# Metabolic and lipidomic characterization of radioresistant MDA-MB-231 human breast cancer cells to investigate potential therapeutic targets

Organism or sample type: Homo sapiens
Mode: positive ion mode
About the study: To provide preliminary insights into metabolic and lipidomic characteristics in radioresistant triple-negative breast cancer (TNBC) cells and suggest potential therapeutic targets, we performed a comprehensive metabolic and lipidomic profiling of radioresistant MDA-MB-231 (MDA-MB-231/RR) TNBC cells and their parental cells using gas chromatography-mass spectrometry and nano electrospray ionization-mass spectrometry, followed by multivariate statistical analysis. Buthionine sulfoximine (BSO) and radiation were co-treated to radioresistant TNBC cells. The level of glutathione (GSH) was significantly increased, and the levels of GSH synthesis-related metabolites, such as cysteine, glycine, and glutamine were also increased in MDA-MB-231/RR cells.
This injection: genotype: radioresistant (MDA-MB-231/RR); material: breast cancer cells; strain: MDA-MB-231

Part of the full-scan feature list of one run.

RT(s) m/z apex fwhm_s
35 640.9 2.1e4 6
35 1014.0 2.1e4 4
35 616.2 1.9e4 3
35 849.2 1.6e4 3
35 826.1 1.6e4 8
35 773.3 1.6e4 2
35 1044.9 1.6e4 6
35 1020.2 1.6e4 2
35 671.8 1.4e4 0
35 841.0 1.3e4 1
35 1053.7 1.2e4 2
35 597.8 1.2e4 2
35 615.0 2.5e4 3
35 896.9 1.9e4 6
35 532.6 1.8e4 1
35 766.4 1.8e4 6
35 791.1 1.6e4 1
35 718.8 1.6e4 3
35 745.3 1.5e4 3
35 1040.8 1.4e4 1
35 1070.6 1.4e4 2
35 618.4 1.3e4 2
35 983.5 1.2e4 2
35 620.8 1.2e4 1
35 810.6 2.4e4 8
35 783.6 2.2e4 2
35 586.1 2.1e4 7
35 643.2 1.8e4 3
35 676.7 1.5e4 2
35 828.3 1.5e4 2
35 843.5 1.4e4 3
35 1032.3 1.3e4 1
35 921.8 1.2e4 2
35 986.3 2.0e4 11
35 744.4 1.7e4 8
35 1038.6 1.6e4 2
35 564.6 1.5e4 3
35 1155.9 1.5e4 2
35 1027.5 1.5e4 3
35 566.6 1.3e4 1
35 648.4 1.2e4 1
35 834.0 2.1e4 7
35 826.8 1.9e4 5
35 1032.5 1.7e4 1
35 814.1 1.7e4 3
35 876.5 1.5e4 4
35 756.5 1.4e4 2
35 793.4 1.3e4 2
35 1087.3 1.2e4 2
35 843.0 1.2e4 1
35 562.2 1.2e4 1
35 796.4 2.2e4 3
35 688.0 2.0e4 3
35 1034.1 1.9e4 7
35 586.4 1.7e4 2
35 598.2 1.6e4 2
35 684.4 1.6e4 3
35 987.0 1.5e4 4
35 959.9 1.5e4 1
35 830.0 1.5e4 4
35 645.1 1.4e4 2
35 688.4 1.4e4 1
35 642.3 1.3e4 1
35 919.9 1.3e4 3
35 407.5 1.3e4 1
35 577.7 2.4e4 3
35 577.3 2.1e4 6
35 775.6 2.0e4 9
35 835.3 1.9e4 4
35 831.5 1.8e4 4
35 780.5 1.8e4 3
35 912.4 1.5e4 1
35 1040.2 1.4e4 4
35 1056.8 1.4e4 2
35 878.4 1.4e4 1
35 1043.3 1.4e4 2
35 772.7 1.3e4 2
35 611.7 2.6e4 13
35 795.8 2.2e4 10
35 686.3 2.0e4 3
35 794.7 1.9e4 12
35 658.5 1.6e4 1
35 484.3 1.5e4 2
35 1038.2 1.5e4 5
35 615.9 1.5e4 4
36 733.2 2.3e4 1
36 809.3 2.1e4 1
36 985.5 2.1e4 1
36 704.2 2.0e4 2
36 706.2 1.6e4 3
36 813.3 1.6e4 2
36 644.6 1.5e4 2
36 960.2 1.2e4 1
36 576.5 2.6e4 3
36 1008.3 2.1e4 1
36 748.1 1.8e4 8
36 689.0 1.7e4 2
36 763.5 1.6e4 3
36 638.9 1.6e4 8
36 605.8 1.6e4 2
36 777.6 1.6e4 1
36 701.5 1.5e4 3
36 893.7 1.5e4 1
36 1071.6 1.5e4 1
36 633.1 1.4e4 1
36 1006.6 1.4e4 1
36 600.8 1.4e4 3
36 792.0 1.3e4 2
36 1099.4 1.3e4 1
36 613.0 2.2e4 4
36 592.1 2.2e4 1
36 614.8 2.2e4 7
36 842.3 2.0e4 4
36 824.7 1.7e4 1
36 1041.7 1.7e4 4
36 617.0 1.7e4 1
36 531.7 1.6e4 1
36 1045.5 1.6e4 1
36 639.5 1.5e4 3
36 581.0 1.5e4 1
36 685.6 1.5e4 1
36 750.2 1.4e4 4
36 770.4 1.4e4 4
36 647.1 1.3e4 2
36 844.2 1.2e4 2
36 607.0 2.6e4 2
36 747.4 2.4e4 13
36 782.3 1.9e4 1
36 791.6 1.8e4 4
36 648.8 1.6e4 2
36 793.3 1.6e4 5
36 766.4 1.5e4 0
36 778.2 1.4e4 3
36 897.6 1.4e4 2
36 1042.0 1.3e4 5
36 1170.6 1.2e4 1
36 772.5 2.5e4 2
36 805.5 2.5e4 1
36 999.2 2.0e4 1
36 684.0 2.0e4 8
36 763.7 1.4e4 1
36 826.5 1.4e4 3
36 1029.3 1.4e4 1
36 716.4 1.3e4 2
36 776.8 1.9e4 5
36 657.0 1.8e4 5
36 1008.5 1.7e4 5
36 671.3 1.7e4 0
36 613.0 2.6e4 8
36 1035.6 2.5e4 6
36 733.9 2.3e4 2
36 685.2 2.0e4 6
36 618.0 1.8e4 1
36 707.4 1.7e4 4
36 1168.1 1.5e4 2
36 1086.1 1.3e4 3
36 844.7 1.3e4 0
36 614.2 2.2e4 6
36 590.5 1.9e4 6
36 629.0 1.7e4 2
36 922.2 1.4e4 1
36 807.2 1.4e4 2
36 922.4 1.3e4 1
36 692.6 1.3e4 2
36 943.7 1.2e4 1
37 607.7 2.4e4 6
37 1072.6 2.3e4 2
37 639.2 2.0e4 4
37 616.4 2.0e4 3
37 810.1 1.9e4 1
37 895.0 1.9e4 2
37 550.4 1.7e4 2
37 616.8 1.6e4 2
37 1039.4 1.6e4 5
37 702.2 1.5e4 1
37 960.7 1.5e4 1
37 533.4 1.4e4 2
37 1019.5 1.2e4 3
37 583.2 1.9e4 6
37 829.2 1.7e4 2
37 793.6 1.7e4 2
37 582.8 1.6e4 4
37 1015.5 1.6e4 2
37 1084.0 1.5e4 2
37 1033.2 1.5e4 2
37 694.0 1.4e4 2
37 806.8 1.4e4 1
37 1038.6 1.2e4 1
37 597.0 1.2e4 4
37 848.2 1.2e4 1
37 921.0 1.2e4 2
37 795.5 1.9e4 11
37 687.8 1.8e4 7
37 734.0 1.8e4 2
37 719.5 1.8e4 4
37 641.8 1.8e4 6
37 537.2 1.8e4 1
37 806.6 1.7e4 5
37 584.4 1.5e4 2
37 1072.2 1.5e4 6
37 640.0 2.6e4 6
37 746.5 2.5e4 3
37 796.7 2.5e4 6
37 1168.5 2.3e4 4
37 579.5 2.0e4 8
37 811.4 2.0e4 10
37 638.9 1.8e4 5
37 777.3 1.6e4 3
37 701.1 1.5e4 1
37 631.0 1.4e4 1
37 773.3 1.4e4 2
37 897.8 1.4e4 2
37 1034.8 2.3e4 1
37 1057.0 1.6e4 5
37 621.5 1.4e4 2
37 824.1 2.4e4 5
37 1037.8 2.3e4 6
37 774.9 2.0e4 1
37 1016.0 1.4e4 1
37 923.2 1.2e4 1
37 1044.4 1.4e4 2
37 767.9 1.3e4 2
37 1043.9 1.3e4 1
37 520.6 1.2e4 2
37 851.7 1.2e4 1
37 625.7 2.2e4 5
37 985.2 2.1e4 9
37 796.0 2.1e4 0
37 781.4 1.9e4 2
37 581.1 1.9e4 2
37 848.5 1.9e4 4
37 1033.8 1.8e4 1
37 851.1 1.7e4 1
37 730.6 1.5e4 3
37 691.8 1.3e4 1
38 576.7 2.5e4 4
38 685.2 2.5e4 1
38 985.4 2.4e4 7
38 1037.2 2.4e4 4
38 641.3 2.3e4 3
38 576.0 2.2e4 5
38 1053.1 2.2e4 1
38 704.3 2.1e4 10
38 591.1 2.0e4 4
38 702.6 1.9e4 3
38 752.4 1.7e4 8
38 643.6 1.7e4 2
38 794.9 1.6e4 2
38 580.4 1.6e4 4
38 841.3 1.5e4 3
38 894.7 1.4e4 3
38 1085.7 1.3e4 2
38 826.4 1.3e4 1
38 1020.0 1.2e4 1
38 840.1 1.2e4 1
38 836.0 1.2e4 1
38 835.4 2.5e4 2
38 836.6 2.2e4 6
38 831.7 1.9e4 5
38 643.0 1.6e4 3
38 628.7 1.5e4 2
38 945.1 1.5e4 1
38 944.1 1.4e4 6
38 813.4 1.3e4 2
38 815.8 2.4e4 8
38 810.6 2.3e4 5
38 564.2 1.9e4 7
38 794.4 1.9e4 9
38 564.8 1.7e4 9
38 1033.4 1.5e4 1
38 1169.4 1.5e4 1
38 1057.3 1.5e4 3
38 632.3 1.4e4 2
38 840.9 1.3e4 1
38 668.0 1.3e4 2
38 656.3 1.3e4 1
38 1041.4 1.9e4 14
38 686.2 1.9e4 2
38 630.8 1.8e4 10
38 1043.5 1.7e4 3
38 1015.1 1.5e4 1
38 587.0 1.4e4 2
38 604.9 1.3e4 1
38 1053.6 1.2e4 2
38 721.5 2.1e4 1
38 718.8 1.8e4 2
38 692.9 1.7e4 3
38 705.4 1.7e4 2
38 1055.2 1.6e4 2
38 1068.6 1.5e4 1
38 828.7 1.4e4 1
38 903.6 1.4e4 2
38 1156.8 1.3e4 1
38 566.9 1.3e4 1
38 523.0 1.3e4 1
38 1059.1 1.2e4 2
38 796.7 2.5e4 8
38 783.5 2.1e4 4
38 579.7 2.1e4 9
38 835.0 2.1e4 1
38 1043.1 1.8e4 1
38 685.9 1.8e4 6
38 707.6 1.8e4 4
38 1026.8 1.8e4 1
38 754.5 1.8e4 2
38 533.1 1.7e4 3
38 1071.4 1.7e4 4
38 616.9 1.6e4 1
38 808.4 2.3e4 6
38 706.5 2.1e4 7
38 719.5 1.8e4 8
38 702.6 1.7e4 3
38 565.3 1.7e4 1
38 689.2 1.5e4 1
38 564.5 1.3e4 1
38 827.9 1.3e4 4
38 807.7 1.2e4 1
38 612.0 2.6e4 8
38 1036.0 2.5e4 3
38 798.3 2.3e4 4
38 806.3 2.2e4 6
38 897.3 2.1e4 2
38 792.4 2.0e4 8
38 622.7 1.8e4 11
38 522.5 1.7e4 6
38 702.1 1.7e4 3
38 646.8 1.4e4 1
38 842.7 1.3e4 6
38 672.6 1.3e4 1
38 670.9 2.3e4 9
38 808.9 2.0e4 1
38 504.6 2.0e4 4
38 813.8 1.8e4 1
38 790.9 1.8e4 2
38 821.6 1.7e4 2
38 614.1 1.7e4 4
38 600.7 1.5e4 4
38 830.8 1.5e4 4
38 904.1 1.4e4 4
38 813.0 1.4e4 4
38 657.1 1.4e4 3
38 605.2 1.3e4 1
38 921.5 1.2e4 1
38 537.0 1.2e4 1
39 822.9 2.5e4 5
39 748.6 2.4e4 12
39 686.7 2.1e4 12
39 986.6 2.0e4 5
39 1021.1 1.9e4 2
39 670.5 1.8e4 2
39 836.4 1.7e4 4
39 676.6 1.6e4 1
39 485.2 1.6e4 9
39 1069.7 1.6e4 2
39 590.5 1.5e4 2
39 638.4 1.4e4 2
39 983.1 1.3e4 1
39 598.1 1.3e4 1
39 1038.7 1.2e4 1
39 508.6 2.4e4 9
39 607.4 2.3e4 8
39 670.3 2.1e4 3
39 752.4 1.9e4 4
39 756.5 1.9e4 5
39 668.4 1.3e4 3
39 1073.5 1.2e4 2
39 592.1 2.1e4 3
39 584.5 2.0e4 7
39 795.5 1.9e4 7
39 773.1 1.9e4 11
39 1041.9 1.9e4 4
39 746.1 1.8e4 3
39 657.3 1.7e4 1
39 793.2 1.6e4 3
39 849.8 1.5e4 1
39 690.4 1.4e4 2
39 840.5 1.3e4 1
39 846.5 1.3e4 2
39 903.7 1.2e4 1
39 1045.5 1.2e4 2
39 1036.1 2.6e4 12
39 757.7 2.3e4 4
39 754.6 1.7e4 2
39 613.5 1.4e4 2
39 807.7 1.2e4 1
39 764.1 1.2e4 3
39 785.5 2.2e4 1
39 1014.7 1.9e4 4
39 824.9 1.9e4 6
39 615.1 1.8e4 2
39 599.0 1.7e4 4
39 769.1 1.6e4 3
39 770.5 1.5e4 2
39 582.7 1.4e4 1
39 778.5 1.4e4 2
39 581.1 1.2e4 1
39 744.5 2.3e4 8
39 778.4 1.7e4 8
39 794.2 1.7e4 2
39 1014.8 1.6e4 1
